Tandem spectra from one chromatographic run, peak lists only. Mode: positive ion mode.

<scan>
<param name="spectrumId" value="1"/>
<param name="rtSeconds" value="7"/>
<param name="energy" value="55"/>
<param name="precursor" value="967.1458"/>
<Mz>311.157 318.806 334.382 338.656 386.678 519.862 585.139 694.379 700.632 719.807</Mz>
<intensity>824 848 854 828 781 939 794 887 999 912</intensity>
</scan>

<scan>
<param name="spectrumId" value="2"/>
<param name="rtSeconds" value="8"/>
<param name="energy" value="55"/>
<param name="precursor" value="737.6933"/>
<Mz>55.888 61.698 121.680 143.509 526.431</Mz>
<intensity>858 862 914 990 999</intensity>
</scan>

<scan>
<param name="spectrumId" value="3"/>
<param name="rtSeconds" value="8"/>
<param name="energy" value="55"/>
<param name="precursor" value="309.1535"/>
<Mz>76.670 94.255 118.456 141.793 161.151 181.653 238.217 238.519 286.618 300.268</Mz>
<intensity>770 882 803 788 798 999 884 779 864 924</intensity>
</scan>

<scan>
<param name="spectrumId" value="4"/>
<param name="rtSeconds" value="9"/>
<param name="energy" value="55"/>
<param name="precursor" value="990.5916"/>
<Mz>71.105 93.008 163.906 355.019 596.168 847.783 944.946</Mz>
<intensity>606 646 703 888 838 999 959</intensity>
</scan>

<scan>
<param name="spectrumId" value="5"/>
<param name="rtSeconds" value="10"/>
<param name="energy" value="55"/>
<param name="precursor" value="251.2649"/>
<Mz>61.042 68.844 75.717 82.359 90.327 115.242 117.981 134.829 193.455</Mz>
<intensity>680 786 729 862 970 747 999 754 864</intensity>
</scan>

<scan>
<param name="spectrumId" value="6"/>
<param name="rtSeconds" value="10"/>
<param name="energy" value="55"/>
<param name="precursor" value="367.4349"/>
<Mz>51.004 61.899 72.880 151.058 209.130 252.843</Mz>
<intensity>657 779 735 894 999 894</intensity>
</scan>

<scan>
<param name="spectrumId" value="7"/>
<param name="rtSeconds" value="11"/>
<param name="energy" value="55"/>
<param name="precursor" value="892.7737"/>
<Mz>84.282 91.632 118.287 180.772 258.260 355.416</Mz>
<intensity>956 868 967 942 964 999</intensity>
</scan>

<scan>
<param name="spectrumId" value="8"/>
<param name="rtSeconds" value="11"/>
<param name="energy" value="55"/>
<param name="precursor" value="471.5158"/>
<Mz>64.005 109.954 127.840 130.037 254.110 294.202 417.221</Mz>
<intensity>920 954 973 910 937 961 999</intensity>
</scan>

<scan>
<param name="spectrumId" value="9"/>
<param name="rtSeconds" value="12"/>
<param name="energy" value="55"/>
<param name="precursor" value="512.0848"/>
<Mz>77.968 201.023 214.060 341.966</Mz>
<intensity>915 873 920 999</intensity>
</scan>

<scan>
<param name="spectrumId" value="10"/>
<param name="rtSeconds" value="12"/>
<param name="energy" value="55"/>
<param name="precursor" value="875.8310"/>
<Mz>63.195 153.063 168.547 204.598 336.708</Mz>
<intensity>940 943 928 944 999</intensity>
</scan>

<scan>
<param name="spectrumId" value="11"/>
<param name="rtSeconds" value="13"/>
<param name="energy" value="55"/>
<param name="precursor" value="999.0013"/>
<Mz>69.950 92.999 108.086 137.993 154.847 665.855 826.031 963.898</Mz>
<intensity>670 645 760 620 724 776 860 999</intensity>
</scan>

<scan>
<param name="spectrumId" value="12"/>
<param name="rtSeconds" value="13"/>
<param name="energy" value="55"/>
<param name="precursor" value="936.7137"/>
<Mz>107.944 133.120 158.097 554.085 554.408 774.339 882.533</Mz>
<intensity>817 985 793 999 902 956 848</intensity>
</scan>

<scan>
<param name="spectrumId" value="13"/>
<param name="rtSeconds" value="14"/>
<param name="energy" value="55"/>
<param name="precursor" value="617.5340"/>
<Mz>65.062 498.336 546.490 613.932</Mz>
<intensity>834 900 999 899</intensity>
</scan>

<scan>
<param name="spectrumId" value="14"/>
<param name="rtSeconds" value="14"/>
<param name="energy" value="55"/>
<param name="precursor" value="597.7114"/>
<Mz>57.087 82.920 482.535 518.243</Mz>
<intensity>743 771 999 924</intensity>
</scan>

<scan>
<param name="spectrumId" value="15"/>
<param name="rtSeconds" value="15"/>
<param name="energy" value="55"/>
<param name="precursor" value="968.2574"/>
<Mz>98.131 102.095 234.755 417.954 888.831</Mz>
<intensity>999 791 817 969 901</intensity>
</scan>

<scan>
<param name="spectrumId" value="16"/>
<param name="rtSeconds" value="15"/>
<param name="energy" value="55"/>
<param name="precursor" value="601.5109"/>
<Mz>56.008 79.949 189.903 269.020 590.382 591.227</Mz>
<intensity>773 812 923 908 999 975</intensity>
</scan>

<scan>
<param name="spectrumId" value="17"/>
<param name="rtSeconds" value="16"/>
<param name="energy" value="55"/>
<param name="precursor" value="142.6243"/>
<Mz>83.225 85.252</Mz>
<intensity>999 933</intensity>
</scan>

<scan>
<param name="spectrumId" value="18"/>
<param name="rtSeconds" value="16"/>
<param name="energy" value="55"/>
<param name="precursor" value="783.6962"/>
<Mz>59.053 188.165 262.827 329.728 348.016 467.418 514.562 769.575</Mz>
<intensity>574 645 658 763 999 782 666 862</intensity>
</scan>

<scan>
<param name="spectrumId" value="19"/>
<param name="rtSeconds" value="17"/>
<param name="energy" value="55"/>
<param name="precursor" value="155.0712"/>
<Mz>57.500 61.338 65.830 69.245 96.008</Mz>
<intensity>786 780 920 765 999</intensity>
</scan>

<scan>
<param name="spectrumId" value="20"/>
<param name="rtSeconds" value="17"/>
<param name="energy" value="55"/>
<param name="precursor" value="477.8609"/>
<Mz>55.432 71.849 84.040 95.779 467.841</Mz>
<intensity>787 857 733 889 999</intensity>
</scan>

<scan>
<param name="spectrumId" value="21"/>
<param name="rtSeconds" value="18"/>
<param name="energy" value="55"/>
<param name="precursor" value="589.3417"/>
<Mz>56.113 67.244 67.439 98.547 113.736 135.464 198.079 229.924 262.499 440.057</Mz>
<intensity>740 739 728 870 834 873 817 912 739 999</intensity>
</scan>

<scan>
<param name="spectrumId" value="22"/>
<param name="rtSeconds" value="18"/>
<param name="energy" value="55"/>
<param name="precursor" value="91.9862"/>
<Mz>50.321 62.618 64.915 68.853 69.804</Mz>
<intensity>813 777 781 999 821</intensity>
</scan>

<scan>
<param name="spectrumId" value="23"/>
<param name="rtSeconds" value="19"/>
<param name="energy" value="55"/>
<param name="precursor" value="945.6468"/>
<Mz>96.059 318.672 380.016 533.340 574.831 596.868</Mz>
<intensity>772 835 945 999 920 939</intensity>
</scan>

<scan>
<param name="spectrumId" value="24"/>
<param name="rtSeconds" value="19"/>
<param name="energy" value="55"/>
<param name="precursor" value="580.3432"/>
<Mz>58.582 60.708 68.062 127.220 187.553 219.488 415.508</Mz>
<intensity>742 714 786 784 909 999 961</intensity>
</scan>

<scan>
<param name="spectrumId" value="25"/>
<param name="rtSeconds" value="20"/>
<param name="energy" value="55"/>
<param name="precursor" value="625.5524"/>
<Mz>55.928 153.072 433.218 542.591</Mz>
<intensity>602 744 999 782</intensity>
</scan>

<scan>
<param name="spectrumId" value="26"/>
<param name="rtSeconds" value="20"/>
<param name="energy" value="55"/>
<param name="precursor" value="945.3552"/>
<Mz>147.070 352.327 367.357 400.871 499.022 678.732 726.913</Mz>
<intensity>695 787 785 839 999 828 903</intensity>
</scan>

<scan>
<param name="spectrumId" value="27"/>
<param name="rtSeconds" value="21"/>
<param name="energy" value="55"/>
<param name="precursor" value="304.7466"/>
<Mz>53.365 56.702 58.843 62.946 91.150 125.733 132.608 138.549</Mz>
<intensity>912 751 999 815 864 935 939 897</intensity>
</scan>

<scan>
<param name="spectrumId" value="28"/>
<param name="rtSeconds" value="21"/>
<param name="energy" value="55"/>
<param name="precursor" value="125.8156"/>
<Mz>58.473 62.364 65.436 78.302 98.192 101.404</Mz>
<intensity>801 739 828 999 989 826</intensity>
</scan>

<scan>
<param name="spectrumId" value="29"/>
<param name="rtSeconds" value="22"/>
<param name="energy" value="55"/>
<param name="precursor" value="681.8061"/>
<Mz>71.540 83.816 150.619 369.505 439.757</Mz>
<intensity>613 730 690 999 842</intensity>
</scan>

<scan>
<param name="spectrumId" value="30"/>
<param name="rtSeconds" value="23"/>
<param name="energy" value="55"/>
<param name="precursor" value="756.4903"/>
<Mz>90.061 94.917 246.827 324.330 334.269 549.888 564.796</Mz>
<intensity>759 674 811 999 775 903 781</intensity>
</scan>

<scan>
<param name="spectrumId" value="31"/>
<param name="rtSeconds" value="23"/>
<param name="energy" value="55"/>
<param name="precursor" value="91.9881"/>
<Mz>53.089 53.746 55.118 90.243</Mz>
<intensity>720 808 812 999</intensity>
</scan>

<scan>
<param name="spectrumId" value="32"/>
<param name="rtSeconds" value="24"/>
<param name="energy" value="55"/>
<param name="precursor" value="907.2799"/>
<Mz>66.944 73.903 166.815 222.213 299.844 436.536 528.975 829.864</Mz>
<intensity>742 710 872 858 927 875 999 931</intensity>
</scan>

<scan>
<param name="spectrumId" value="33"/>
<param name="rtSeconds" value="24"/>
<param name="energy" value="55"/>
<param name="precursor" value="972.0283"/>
<Mz>68.069 199.015 222.111 244.920 474.734 475.781 483.413</Mz>
<intensity>775 786 842 999 977 965 868</intensity>
</scan>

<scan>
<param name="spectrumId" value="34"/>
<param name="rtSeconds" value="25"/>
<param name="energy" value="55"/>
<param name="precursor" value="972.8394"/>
<Mz>70.561 107.717 109.977 150.327 150.843 153.213 153.248</Mz>
<intensity>692 804 894 822 891 855 999</intensity>
</scan>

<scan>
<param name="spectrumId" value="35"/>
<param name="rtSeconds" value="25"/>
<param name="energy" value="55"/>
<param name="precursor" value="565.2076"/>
<Mz>86.605 158.243 170.207 203.276 298.075</Mz>
<intensity>936 999 972 935 971</intensity>
</scan>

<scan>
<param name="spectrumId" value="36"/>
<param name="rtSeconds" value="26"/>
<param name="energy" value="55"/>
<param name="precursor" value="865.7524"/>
<Mz>85.951 119.884 156.898 262.233 429.906 545.434 612.551 821.444</Mz>
<intensity>665 846 799 723 786 784 999 908</intensity>
</scan>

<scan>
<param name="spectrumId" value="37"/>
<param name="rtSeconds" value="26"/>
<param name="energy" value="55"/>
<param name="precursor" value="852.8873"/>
<Mz>76.988 91.988 339.124 465.021 610.615 624.057</Mz>
<intensity>854 867 975 938 915 999</intensity>
</scan>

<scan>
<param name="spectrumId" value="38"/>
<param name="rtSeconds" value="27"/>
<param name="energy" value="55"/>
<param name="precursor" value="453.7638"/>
<Mz>64.124 79.100 86.690 117.642 138.462 344.524</Mz>
<intensity>813 999 881 899 875 981</intensity>
</scan>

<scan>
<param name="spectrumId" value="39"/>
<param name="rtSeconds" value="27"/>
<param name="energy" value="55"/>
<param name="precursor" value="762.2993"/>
<Mz>84.680 141.084 208.395 215.685 310.917 421.627 577.443</Mz>
<intensity>848 953 979 911 975 999 964</intensity>
</scan>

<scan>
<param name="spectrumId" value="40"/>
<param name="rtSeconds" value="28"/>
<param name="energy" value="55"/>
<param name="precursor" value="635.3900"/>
<Mz>71.400 88.623 117.966 118.518 191.631 396.910</Mz>
<intensity>808 778 755 893 782 999</intensity>
</scan>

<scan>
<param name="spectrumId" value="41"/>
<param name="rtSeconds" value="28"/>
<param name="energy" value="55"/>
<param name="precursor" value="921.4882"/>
<Mz>157.932 241.819 453.210 617.532</Mz>
<intensity>740 708 999 806</intensity>
</scan>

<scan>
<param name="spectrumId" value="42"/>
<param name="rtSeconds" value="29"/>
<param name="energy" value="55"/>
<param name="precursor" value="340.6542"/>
<Mz>51.068 139.039 152.016 177.110 232.162 290.772 336.930</Mz>
<intensity>702 854 799 977 999 850 790</intensity>
</scan>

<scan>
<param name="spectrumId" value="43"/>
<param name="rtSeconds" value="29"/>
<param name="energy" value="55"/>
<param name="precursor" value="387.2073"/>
<Mz>64.920 72.879 91.986 122.984 278.867 322.388 382.063</Mz>
<intensity>721 738 816 810 801 900 999</intensity>
</scan>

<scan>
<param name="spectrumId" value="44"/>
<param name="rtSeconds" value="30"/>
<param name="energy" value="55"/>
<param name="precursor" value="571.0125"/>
<Mz>54.189 64.233 86.063 92.571 174.204 195.560</Mz>
<intensity>779 794 884 856 898 999</intensity>
</scan>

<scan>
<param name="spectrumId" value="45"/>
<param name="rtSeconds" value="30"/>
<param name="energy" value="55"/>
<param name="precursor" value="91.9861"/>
<Mz>51.228 61.043</Mz>
<intensity>839 999</intensity>
</scan>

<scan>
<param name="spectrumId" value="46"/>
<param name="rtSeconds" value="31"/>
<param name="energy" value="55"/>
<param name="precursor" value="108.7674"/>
<Mz>51.503 54.356 65.600 70.532</Mz>
<intensity>940 914 999 979</intensity>
</scan>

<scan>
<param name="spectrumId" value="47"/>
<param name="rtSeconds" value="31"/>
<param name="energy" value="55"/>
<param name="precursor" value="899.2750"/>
<Mz>66.245 123.405 381.377 394.501 395.356 421.689</Mz>
<intensity>838 913 999 896 928 918</intensity>
</scan>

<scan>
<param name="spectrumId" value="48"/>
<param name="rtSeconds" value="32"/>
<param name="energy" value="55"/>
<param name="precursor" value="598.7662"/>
<Mz>61.360 75.842 119.946 127.022 130.599 177.755 204.114</Mz>
<intensity>774 881 848 886 837 999 953</intensity>
</scan>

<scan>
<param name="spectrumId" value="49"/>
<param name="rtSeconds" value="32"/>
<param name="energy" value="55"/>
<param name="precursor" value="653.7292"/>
<Mz>67.061 71.876 82.910 92.028 109.902 149.989 150.103 272.270 422.359 441.777 640.924</Mz>
<intensity>823 733 748 852 799 755 827 999 823 959 817</intensity>
</scan>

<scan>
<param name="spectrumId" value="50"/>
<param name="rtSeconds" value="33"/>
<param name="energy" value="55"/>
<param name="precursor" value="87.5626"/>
<Mz>57.697 60.248</Mz>
<intensity>990 999</intensity>
</scan>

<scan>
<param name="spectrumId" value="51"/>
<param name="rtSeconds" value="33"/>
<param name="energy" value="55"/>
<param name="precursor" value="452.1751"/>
<Mz>134.922 205.100 279.773 286.033</Mz>
<intensity>929 992 999 900</intensity>
</scan>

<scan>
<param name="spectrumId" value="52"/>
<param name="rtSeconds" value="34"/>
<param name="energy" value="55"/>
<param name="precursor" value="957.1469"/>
<Mz>85.367 120.929 126.142 170.350 181.703 357.599 521.066</Mz>
<intensity>868 836 747 804 938 871 999</intensity>
</scan>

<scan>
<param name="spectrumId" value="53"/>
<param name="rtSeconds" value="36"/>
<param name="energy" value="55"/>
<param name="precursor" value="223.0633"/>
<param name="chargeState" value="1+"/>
<Mz>73.047 75.027 91.058 93.037 93.070 169.035 196.975 207.031 209.011 210.011 214.986</Mz>
<intensity>327 30 574 32 68 147 26 62 999 186 63</intensity>
</scan>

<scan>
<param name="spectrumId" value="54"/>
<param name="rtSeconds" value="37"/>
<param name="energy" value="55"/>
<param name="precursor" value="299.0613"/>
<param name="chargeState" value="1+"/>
<Mz>61.011 73.047 91.058 93.055 117.011 182.968 225.042 226.043 266.999 267.999 268.997 283.030 284.031 285.027 299.062</Mz>
<intensity>47 366 999 100 46 51 115 68 361 484 539 121 331 339 115</intensity>
</scan>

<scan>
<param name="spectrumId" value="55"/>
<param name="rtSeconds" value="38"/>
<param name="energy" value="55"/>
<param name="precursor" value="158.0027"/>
<Mz>55.935 57.071 60.987 71.930 72.938 78.998 89.940 90.948 95.049 97.008 106.992 107.951 120.024 125.003 125.961 128.951 135.945 146.961 153.956</Mz>
<intensity>362 27 23 46 187 260 33 66 30 999 176 28 33 462 35 89 25 46 28</intensity>
</scan>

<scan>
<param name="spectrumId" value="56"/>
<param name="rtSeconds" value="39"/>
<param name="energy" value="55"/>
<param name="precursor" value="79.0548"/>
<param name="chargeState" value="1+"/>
<Mz>50.016 51.024 53.039 54.043 55.019 56.966 61.011 63.999 72.938 77.039 79.055</Mz>
<intensity>14 43 351 12 16 36 13 51 12 46 999</intensity>
</scan>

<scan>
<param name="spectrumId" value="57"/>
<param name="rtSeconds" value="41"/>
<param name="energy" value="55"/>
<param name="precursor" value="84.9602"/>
<Mz>56.966 57.071 67.055 71.953 84.960</Mz>
<intensity>999 60 136 347 664</intensity>
</scan>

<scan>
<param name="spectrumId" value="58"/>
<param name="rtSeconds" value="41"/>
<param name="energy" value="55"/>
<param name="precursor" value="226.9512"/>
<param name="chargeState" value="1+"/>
<Mz>90.977</Mz>
<intensity>999</intensity>
</scan>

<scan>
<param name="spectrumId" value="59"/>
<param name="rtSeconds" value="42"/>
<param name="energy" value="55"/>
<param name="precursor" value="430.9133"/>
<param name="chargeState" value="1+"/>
<Mz>90.977 158.964</Mz>
<intensity>999 47</intensity>
</scan>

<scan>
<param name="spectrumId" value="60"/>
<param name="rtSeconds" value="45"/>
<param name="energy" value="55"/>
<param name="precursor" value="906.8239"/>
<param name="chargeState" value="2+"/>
<Mz>158.964 226.951 227.955 362.925</Mz>
<intensity>999 853 23 23</intensity>
</scan>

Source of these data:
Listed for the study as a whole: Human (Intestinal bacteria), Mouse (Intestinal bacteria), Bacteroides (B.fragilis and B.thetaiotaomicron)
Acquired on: Thermo Q-Exactive HF
Study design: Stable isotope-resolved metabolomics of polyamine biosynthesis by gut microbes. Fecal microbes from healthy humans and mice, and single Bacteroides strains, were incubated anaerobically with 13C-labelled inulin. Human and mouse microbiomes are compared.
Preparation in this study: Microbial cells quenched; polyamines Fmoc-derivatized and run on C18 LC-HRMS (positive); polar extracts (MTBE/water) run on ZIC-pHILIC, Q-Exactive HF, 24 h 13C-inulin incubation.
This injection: method: Fmoc-derivatization-LC-HRMS; treatment: 13C-labelled inulin tracer; material: microbial cells; time: 24 h
Title: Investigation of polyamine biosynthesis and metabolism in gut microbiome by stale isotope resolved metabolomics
